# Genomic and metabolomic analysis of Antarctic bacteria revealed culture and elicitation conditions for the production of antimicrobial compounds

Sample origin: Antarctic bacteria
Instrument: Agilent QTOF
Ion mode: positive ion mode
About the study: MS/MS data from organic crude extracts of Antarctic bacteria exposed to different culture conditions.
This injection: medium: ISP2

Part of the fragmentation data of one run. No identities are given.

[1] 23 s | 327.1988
[59.0466, 100]
[96.9253, 89]
[323.7404, 78]
[183.8372, 67]
[248.7700, 53]
[77.0383, 53]
[148.9509, 42]
[52.9300, 5]

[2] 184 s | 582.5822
[57.0792, 100]
[88.0905, 60]
[70.0765, 50]
[71.0967, 36]
[85.1146, 28]
[109.1173, 17]
[311.3464, 17]
[55.0623, 12]
[58.0821, 11]
[106.1030, 6]
